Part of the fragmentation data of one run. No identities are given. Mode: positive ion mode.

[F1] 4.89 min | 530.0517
intense, > 33 %	112.076; 155.020; 184.041; 240.112; 257.137; 263.141; 264.132; 270.932; 279.017; 339.942

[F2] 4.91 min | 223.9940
intense, > 33 %	105.030; 130.031; 138.959; 146.023; 152.062; 157.904; 177.160; 206.058; 208.022; 220.106

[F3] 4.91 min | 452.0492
intense, > 33 %	95.083; 167.126; 205.190; 236.085; 245.121; 269.110; 270.870; 276.118; 310.038; 417.123

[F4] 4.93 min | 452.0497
intense, > 33 %	136.032; 190.125; 192.807; 194.120; 196.063; 219.103; 290.133; 311.142; 351.182; 384.223

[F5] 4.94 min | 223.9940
intense, > 33 %	130.028; 146.024; 167.092
moderate, 8–33 %	102.033; 131.024; 148.044; 170.056; 184.095; 210.100; 222.130

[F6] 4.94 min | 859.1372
intense, > 33 %	384.216
moderate, 8–33 %	140.107; 194.117; 219.100; 245.117; 290.135; 385.216; 412.209
faint, ≤ 8 %	167.129; 246.118

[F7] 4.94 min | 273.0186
intense, > 33 %	107.047; 128.987; 154.034; 176.048; 179.040; 181.062; 190.088; 191.101; 219.102; 226.054

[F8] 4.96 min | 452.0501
intense, > 33 %	219.102; 224.055; 245.116; 384.289
moderate, 8–33 %	113.121; 214.083; 215.074; 220.064; 251.108; 384.217

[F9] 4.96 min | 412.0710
intense, > 33 %	140.107; 219.101; 245.113
moderate, 8–33 %	133.069; 138.126; 194.115; 204.259; 217.128; 273.098; 291.138

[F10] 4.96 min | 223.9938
intense, > 33 %	102.036; 130.028
moderate, 8–33 %	105.033; 142.025; 146.023; 160.165; 167.073; 177.059; 180.080; 196.079

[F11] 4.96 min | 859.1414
intense, > 33 %	384.216
moderate, 8–33 %	140.107; 194.117; 219.102; 245.117; 290.136; 385.220; 412.211
faint, ≤ 8 %	386.220; 413.217

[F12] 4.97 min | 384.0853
intense, > 33 %	219.099
moderate, 8–33 %	111.936; 148.046; 151.037; 167.125; 175.070; 189.057; 214.076; 220.103; 289.015

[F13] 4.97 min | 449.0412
intense, > 33 %	140.111; 189.057; 217.119; 219.101; 220.106; 224.057; 232.088; 245.118; 290.137; 384.210

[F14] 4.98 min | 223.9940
intense, > 33 %	130.030
moderate, 8–33 %	102.034; 105.028; 115.049; 120.044; 131.031; 146.024; 149.024; 167.079; 177.056

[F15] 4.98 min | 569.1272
intense, > 33 %	140.108; 219.102; 245.116; 290.138; 384.217
moderate, 8–33 %	112.117; 291.851; 385.221; 487.178; 523.318

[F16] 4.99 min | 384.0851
intense, > 33 %	98.970; 145.063; 148.058; 163.042; 219.102; 219.185; 224.074; 283.188; 333.245; 381.085

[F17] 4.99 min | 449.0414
intense, > 33 %	140.109; 166.123; 167.133; 227.096; 260.075; 384.210
moderate, 8–33 %	160.072; 196.065; 245.118; 353.674

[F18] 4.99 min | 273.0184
intense, > 33 %	96.095; 133.031; 176.056; 187.061; 189.059; 219.100
moderate, 8–33 %	142.033; 165.043; 204.999; 216.111

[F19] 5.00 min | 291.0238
intense, > 33 %	163.037; 219.102
moderate, 8–33 %	121.066; 123.045; 135.042; 148.054; 162.057; 176.046; 177.053; 220.102

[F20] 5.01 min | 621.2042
intense, > 33 %	140.998; 148.005; 276.887; 331.207; 365.136; 447.156; 515.577; 575.641; 576.477; 617.939

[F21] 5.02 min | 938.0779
intense, > 33 %	182.082; 280.155
moderate, 8–33 %	103.901; 116.107; 161.093; 209.132; 221.135; 245.143; 281.157; 365.095

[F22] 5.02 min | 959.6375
intense, > 33 %	128.155; 302.139; 309.145; 317.132; 450.145; 537.561; 551.195; 665.279; 681.249; 682.264

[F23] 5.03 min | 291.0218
intense, > 33 %	176.044; 219.101
moderate, 8–33 %	107.049; 119.049; 148.051; 149.056; 161.061; 163.045; 219.070; 220.103

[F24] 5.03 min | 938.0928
intense, > 33 %	106.067; 165.066; 168.063; 182.085; 187.112; 201.091; 229.122; 258.117; 280.159; 281.149

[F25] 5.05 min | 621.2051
intense, > 33 %	335.250; 367.269; 407.204; 417.335; 423.958; 455.430; 487.306; 512.080; 513.166; 514.777

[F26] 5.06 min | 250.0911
intense, > 33 %	107.084; 145.061; 160.117; 196.060; 224.089; 238.108

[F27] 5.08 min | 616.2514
intense, > 33 %	173.114; 210.115; 258.914; 270.981; 279.952; 298.237; 321.182; 321.989; 427.277; 488.902

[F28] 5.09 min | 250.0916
intense, > 33 %	98.078; 108.083; 150.060; 178.053; 186.942; 196.059
moderate, 8–33 %	171.117; 201.049; 201.069; 224.095

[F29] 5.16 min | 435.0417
intense, > 33 %	159.067; 174.091
moderate, 8–33 %	121.053; 131.074; 143.071; 158.060; 160.069; 175.093
faint, ≤ 8 %	130.066; 200.074

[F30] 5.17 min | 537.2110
intense, > 33 %	159.072; 204.063; 217.066; 222.159; 253.128; 290.057; 344.079; 371.849; 394.038; 431.310

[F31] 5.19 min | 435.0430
intense, > 33 %	159.069; 174.092
moderate, 8–33 %	143.074; 175.095
faint, ≤ 8 %	130.065; 131.073; 142.066; 144.080; 160.071; 215.093

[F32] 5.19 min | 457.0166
intense, > 33 %	174.091; 442.147; 446.135
moderate, 8–33 %	160.070; 175.097; 206.067; 253.062; 302.047; 318.090; 448.142

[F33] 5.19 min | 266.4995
intense, > 33 %	116.061; 133.057; 146.063; 160.078; 217.019; 261.059
moderate, 8–33 %	143.968; 145.049; 219.056; 224.987

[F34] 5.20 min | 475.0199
intense, > 33 %	130.063; 136.005; 158.096; 173.085; 174.093; 174.113; 203.115; 217.089; 430.125; 459.125

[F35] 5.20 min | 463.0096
intense, > 33 %	159.061; 161.084; 173.084; 174.092; 261.026
moderate, 8–33 %	175.102; 176.088; 211.076; 213.995; 267.246

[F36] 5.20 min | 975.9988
intense, > 33 %	457.174; 458.177
moderate, 8–33 %	459.184; 475.181; 476.183; 479.152; 537.395; 542.152; 543.140
faint, ≤ 8 %	539.399

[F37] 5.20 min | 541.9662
intense, > 33 %	170.069; 174.098; 276.997; 290.062; 308.047; 320.690; 333.053; 340.783; 401.206; 457.164

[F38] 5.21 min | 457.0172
intense, > 33 %	160.077; 173.086; 174.092; 246.077; 300.056; 301.064
moderate, 8–33 %	217.048; 228.800; 248.027; 318.065

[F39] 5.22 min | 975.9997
intense, > 33 %	457.173; 458.175
moderate, 8–33 %	459.179; 475.179; 542.144
faint, ≤ 8 %	107.964; 476.191; 537.390; 543.159; 544.137

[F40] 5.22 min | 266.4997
intense, > 33 %	146.057; 159.067; 163.011; 173.088; 174.042; 219.064; 222.044; 223.991; 261.000; 262.075

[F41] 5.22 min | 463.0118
intense, > 33 %	159.072; 173.087; 174.094
moderate, 8–33 %	182.059; 188.108; 206.058; 245.031; 255.082; 300.050; 435.202

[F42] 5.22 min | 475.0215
intense, > 33 %	173.079; 174.089; 473.146
moderate, 8–33 %	159.066; 160.074; 197.045; 244.022; 287.046; 348.130; 445.176

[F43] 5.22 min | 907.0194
intense, > 33 %	473.147; 474.151
moderate, 8–33 %	188.105; 226.952; 335.126; 428.780; 455.205; 463.680; 472.816; 475.151

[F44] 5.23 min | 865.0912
intense, > 33 %	174.092; 431.204; 435.192
moderate, 8–33 %	432.207
faint, ≤ 8 %	159.068; 175.095; 215.091; 262.109; 418.165; 436.193

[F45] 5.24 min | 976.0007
intense, > 33 %	457.173
moderate, 8–33 %	458.175; 459.177; 475.184; 542.149; 543.153
faint, ≤ 8 %	442.132; 476.197; 537.397; 538.393

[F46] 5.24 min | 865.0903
intense, > 33 %	174.092; 431.204; 435.192
moderate, 8–33 %	175.095; 432.209; 436.190
faint, ≤ 8 %	159.066; 215.099; 433.208; 457.167

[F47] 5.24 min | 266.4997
intense, > 33 %	117.069; 160.070; 174.024; 174.089; 175.039; 219.039; 222.046; 224.864; 229.052; 242.991

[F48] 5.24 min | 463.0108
intense, > 33 %	173.080; 174.091
moderate, 8–33 %	113.939; 131.073; 158.059; 184.044; 318.093; 352.133; 447.656; 460.340

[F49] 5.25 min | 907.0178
intense, > 33 %	457.168; 473.152; 474.153
moderate, 8–33 %	174.097; 300.116; 317.079; 373.889; 415.296; 459.175; 475.171

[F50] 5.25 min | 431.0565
intense, > 33 %	159.068; 174.092
moderate, 8–33 %	130.066; 131.073; 143.073
faint, ≤ 8 %	115.054; 142.064; 173.083; 193.073; 416.172

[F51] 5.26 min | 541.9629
intense, > 33 %	165.910; 209.088; 212.049; 247.955; 290.055; 354.703; 355.033; 457.159; 458.194; 475.177

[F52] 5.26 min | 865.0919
intense, > 33 %	174.093; 431.206; 435.184; 457.166
moderate, 8–33 %	110.068; 159.065; 211.883; 432.199; 436.180; 436.217

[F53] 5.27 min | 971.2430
intense, > 33 %	457.170; 537.389
moderate, 8–33 %	102.067; 432.824; 459.165; 464.131; 475.171; 509.139; 589.808; 686.679

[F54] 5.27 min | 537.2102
intense, > 33 %	135.080; 162.098; 174.100; 214.933; 228.830; 260.071; 263.039; 438.158; 476.075; 516.802

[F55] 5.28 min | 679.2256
intense, > 33 %	407.830; 430.281; 469.251; 472.785; 485.374; 495.431; 519.048; 598.847; 605.034; 677.458

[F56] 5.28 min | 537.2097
intense, > 33 %	155.055; 181.066; 217.151; 260.045; 294.017; 322.116; 403.261; 409.169; 416.996; 438.147

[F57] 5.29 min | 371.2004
intense, > 33 %	268.262
moderate, 8–33 %	95.085; 123.114; 147.872; 183.116; 269.261; 295.137; 342.080; 369.312; 371.200

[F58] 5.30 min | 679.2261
intense, > 33 %	139.071; 310.928; 316.175; 412.352; 432.823; 438.185; 457.170; 498.106; 498.270; 573.164

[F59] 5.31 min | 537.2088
intense, > 33 %	130.978; 270.221; 272.966; 299.923; 308.043; 322.048; 337.071; 401.197; 438.148; 524.786

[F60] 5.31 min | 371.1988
intense, > 33 %	268.262
moderate, 8–33 %	117.055; 123.118; 183.094; 211.200; 221.089; 255.228; 267.047; 269.261; 289.049

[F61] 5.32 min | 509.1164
intense, > 33 %	121.068; 123.083; 155.065; 209.105; 237.046; 255.142; 306.190; 434.224; 438.239; 460.133

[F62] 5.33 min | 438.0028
intense, > 33 %	151.075; 174.090
moderate, 8–33 %	121.068; 122.069; 131.067; 163.097; 174.026; 175.092; 230.984; 370.180

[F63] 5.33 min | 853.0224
intense, > 33 %	437.192; 438.152
moderate, 8–33 %	438.192; 439.154
faint, ≤ 8 %	151.072; 435.183; 437.520; 437.963; 440.158; 440.200

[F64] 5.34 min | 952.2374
intense, > 33 %	437.191; 537.392; 538.394
moderate, 8–33 %	438.199; 539.393
faint, ≤ 8 %	279.945; 439.198; 449.983; 535.357; 684.162

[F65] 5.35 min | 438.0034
intense, > 33 %	151.075
moderate, 8–33 %	106.040; 121.064; 133.139; 152.080; 247.028; 265.045; 272.106; 301.056; 305.038

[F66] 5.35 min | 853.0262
intense, > 33 %	437.194; 438.153
moderate, 8–33 %	438.196; 439.155
faint, ≤ 8 %	151.076; 439.200; 440.156

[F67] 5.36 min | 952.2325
intense, > 33 %	437.192; 537.392
moderate, 8–33 %	438.194; 439.200; 538.392
faint, ≤ 8 %	221.955; 472.132; 539.401; 827.295; 910.293

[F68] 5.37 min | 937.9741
intense, > 33 %	437.189; 438.149
moderate, 8–33 %	438.923; 439.153; 460.134; 462.144; 521.138; 523.125; 525.110; 599.086

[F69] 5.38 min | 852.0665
intense, > 33 %	437.193
moderate, 8–33 %	438.154; 438.195
faint, ≤ 8 %	261.982; 281.142; 310.939; 435.397; 439.158; 439.199; 808.027

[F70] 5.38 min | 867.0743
intense, > 33 %	453.168
moderate, 8–33 %	454.171; 455.167
faint, ≤ 8 %	182.955; 216.761; 411.682; 437.203; 453.279; 460.128; 490.140

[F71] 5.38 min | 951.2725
intense, > 33 %	437.195
moderate, 8–33 %	438.196; 537.392; 538.395
faint, ≤ 8 %	220.064; 260.213; 437.291; 439.193; 539.406; 754.404

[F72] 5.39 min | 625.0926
intense, > 33 %	130.071; 180.150; 212.115; 241.096; 271.120; 283.125; 284.127; 287.144; 355.190; 437.204

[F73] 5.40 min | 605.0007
intense, > 33 %	115.911; 121.074; 136.014; 136.049; 151.077; 383.101; 429.275; 431.240; 447.825; 473.149

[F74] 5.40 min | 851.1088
intense, > 33 %	437.191; 674.748
moderate, 8–33 %	291.871; 335.316; 438.149; 439.199; 478.089; 548.120; 600.110; 680.742

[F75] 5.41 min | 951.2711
intense, > 33 %	437.191; 438.147; 438.193; 537.381; 538.401
moderate, 8–33 %	134.992; 207.974; 303.113; 687.077; 773.071

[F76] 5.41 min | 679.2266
intense, > 33 %	128.954; 242.923; 677.446; 677.547
moderate, 8–33 %	133.981; 397.793; 402.251; 417.075; 430.083; 437.774

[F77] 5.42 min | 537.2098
intense, > 33 %	130.064; 184.098; 197.087; 232.998; 277.043; 291.073; 331.029; 401.110; 448.255; 458.740

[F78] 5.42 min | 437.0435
intense, > 33 %	131.074; 151.076; 171.924; 174.091; 188.919; 288.302
moderate, 8–33 %	160.065; 274.020; 373.147; 378.181

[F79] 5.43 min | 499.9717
intense, > 33 %	164.029; 166.039; 167.058; 194.029; 205.050; 205.078; 217.051; 372.071; 444.071; 446.083

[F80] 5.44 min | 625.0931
intense, > 33 %	212.119; 256.096; 271.123; 355.189
moderate, 8–33 %	185.106; 272.123; 283.122; 285.133; 356.195; 621.413

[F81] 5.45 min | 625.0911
intense, > 33 %	271.123; 272.126; 355.192
moderate, 8–33 %	142.064; 212.119; 269.101; 282.957; 283.123; 356.195; 357.208

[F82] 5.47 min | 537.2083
intense, > 33 %	209.941; 231.124; 240.892; 253.004; 263.026; 273.048; 320.087; 322.035; 324.991; 498.213

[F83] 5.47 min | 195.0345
intense, > 33 %	95.050; 121.031; 148.114; 149.058; 150.121
moderate, 8–33 %	119.965

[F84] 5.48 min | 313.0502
intense, > 33 %	109.105; 209.135; 218.102; 222.067; 271.118; 283.114; 284.120
moderate, 8–33 %	168.081; 175.115; 257.104

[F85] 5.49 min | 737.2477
intense, > 33 %	207.090; 238.974; 301.946; 334.897; 389.249; 437.195; 565.131; 640.589; 693.943; 698.012

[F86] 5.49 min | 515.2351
intense, > 33 %	101.062; 107.965; 135.004; 152.110; 184.134; 223.020; 224.023; 225.014; 303.061; 471.215

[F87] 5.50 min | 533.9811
intense, > 33 %	207.027; 210.998; 248.915; 274.122; 305.947; 340.856; 387.213; 434.453; 441.174; 491.232

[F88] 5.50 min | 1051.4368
intense, > 33 %	537.395; 538.392
moderate, 8–33 %	190.875; 298.883; 402.031; 493.701; 539.404; 637.731; 793.607; 796.548

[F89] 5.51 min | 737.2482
intense, > 33 %	182.831; 390.353; 405.446; 413.456; 437.182; 615.299; 674.581; 677.194; 692.810; 722.949

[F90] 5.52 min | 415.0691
intense, > 33 %	119.085
moderate, 8–33 %	105.066; 107.089; 120.085; 133.065; 139.074; 151.076; 170.965; 175.107; 327.079

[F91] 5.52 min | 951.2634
intense, > 33 %	437.190; 538.394
moderate, 8–33 %	107.969; 135.006; 176.033; 228.105; 303.137; 438.198; 537.396; 693.198

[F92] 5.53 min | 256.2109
intense, > 33 %	128.956; 169.123; 184.933; 188.020; 198.096; 209.114; 216.925; 237.954
moderate, 8–33 %	223.127

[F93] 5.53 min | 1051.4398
intense, > 33 %	537.395; 538.391
moderate, 8–33 %	179.058; 209.008; 287.272; 539.390; 565.362; 692.795; 832.627; 901.563

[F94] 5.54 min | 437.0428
intense, > 33 %	121.062; 159.071; 164.961; 174.091; 175.104; 270.123; 283.098; 292.933; 296.308; 336.238

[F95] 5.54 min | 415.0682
intense, > 33 %	119.086; 120.087; 133.068; 135.078; 151.075
moderate, 8–33 %	105.073; 107.089; 111.045; 143.088; 249.147

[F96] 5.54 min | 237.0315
intense, > 33 %	153.017; 181.049
moderate, 8–33 %	123.045; 151.064; 154.024; 167.071; 176.045; 182.053; 191.070; 209.078

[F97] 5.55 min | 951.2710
intense, > 33 %	437.191
moderate, 8–33 %	132.983; 303.121; 305.123; 438.194; 439.199; 537.391; 538.394; 635.912
faint, ≤ 8 %	107.967

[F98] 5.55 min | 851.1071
intense, > 33 %	437.193
moderate, 8–33 %	242.114; 243.954; 268.011; 305.916; 323.186; 337.108; 424.886; 438.202; 508.142

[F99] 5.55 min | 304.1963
intense, > 33 %	130.889; 173.051; 189.168; 202.782; 211.765; 212.237; 213.236; 222.976
moderate, 8–33 %	176.908; 212.992

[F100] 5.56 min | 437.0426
intense, > 33 %	119.067; 169.045; 174.101; 187.156; 222.893; 271.168; 303.108; 304.126; 392.148; 405.122

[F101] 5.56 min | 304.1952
intense, > 33 %	212.235; 213.246
moderate, 8–33 %	151.993; 190.815; 235.083; 261.138; 264.109; 264.882; 290.174; 302.289

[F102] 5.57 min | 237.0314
intense, > 33 %	153.019; 181.048; 219.097
moderate, 8–33 %	139.041; 145.071; 154.024; 161.189; 164.118; 176.047; 179.997

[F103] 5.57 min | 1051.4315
intense, > 33 %	537.394; 538.399
moderate, 8–33 %	453.169; 486.002; 539.238; 539.278; 539.400; 641.320; 697.545; 783.721

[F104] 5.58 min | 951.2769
intense, > 33 %	437.193; 438.191; 537.401
moderate, 8–33 %	162.009; 177.059; 276.818; 406.293; 437.262; 438.221; 444.194

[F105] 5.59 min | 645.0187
intense, > 33 %	121.067; 151.076; 231.063
moderate, 8–33 %	206.107; 230.873; 243.067; 286.078; 331.109; 450.158; 478.080

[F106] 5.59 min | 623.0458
intense, > 33 %	151.075
moderate, 8–33 %	121.064; 621.426
faint, ≤ 8 %	116.856; 152.080; 177.992; 286.918; 337.115; 414.842; 570.843

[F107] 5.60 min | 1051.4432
intense, > 33 %	537.392; 538.396
moderate, 8–33 %	392.074; 457.365; 483.045; 483.785; 539.406; 626.752; 645.228; 786.873

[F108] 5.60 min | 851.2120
intense, > 33 %	337.103; 338.102; 537.395
moderate, 8–33 %	121.005; 133.066; 197.920; 437.189; 538.391; 538.882; 543.345

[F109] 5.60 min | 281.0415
intense, > 33 %	105.069; 107.088; 133.066; 193.959
moderate, 8–33 %	196.038; 201.055; 256.082
faint, ≤ 8 %	238.818

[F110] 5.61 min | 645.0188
intense, > 33 %	151.076; 231.062; 243.064; 450.153
moderate, 8–33 %	152.079; 215.062; 232.069; 422.152; 438.152; 615.216

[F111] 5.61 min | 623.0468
intense, > 33 %	151.075
moderate, 8–33 %	121.065; 139.074; 152.073
faint, ≤ 8 %	226.955; 229.195; 301.145; 524.231; 609.115; 621.410

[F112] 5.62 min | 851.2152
intense, > 33 %	337.104; 437.194; 438.191
moderate, 8–33 %	252.723; 303.116; 309.120; 338.115; 537.380; 538.401; 646.780

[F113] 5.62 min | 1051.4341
intense, > 33 %	537.393; 538.395
moderate, 8–33 %	286.875; 401.944; 415.406; 415.848; 437.192; 476.914; 540.402; 544.185

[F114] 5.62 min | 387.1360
intense, > 33 %	107.084; 193.048; 215.977; 227.087; 245.888; 245.944; 263.194; 286.076; 314.296; 364.866

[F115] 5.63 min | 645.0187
intense, > 33 %	151.074; 198.052; 214.065; 230.060; 231.067; 243.062; 288.924; 343.961; 394.117; 478.145

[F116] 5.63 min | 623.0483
intense, > 33 %	151.074
moderate, 8–33 %	107.973; 327.227; 355.964; 405.186; 411.137; 425.830; 439.203; 507.954; 537.412

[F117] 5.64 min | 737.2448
intense, > 33 %	194.119; 257.105; 292.133; 326.914; 365.113; 460.797; 466.909; 538.438; 538.711; 735.489

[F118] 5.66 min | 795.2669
intense, > 33 %	240.099; 259.952; 303.120; 362.910; 380.169; 380.821; 454.373; 583.354; 715.136; 757.790

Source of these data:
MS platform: maXis
Material: natural product library compound MLS001140850
Run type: standard
Method: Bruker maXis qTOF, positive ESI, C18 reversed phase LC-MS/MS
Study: NIH Natural Products Library
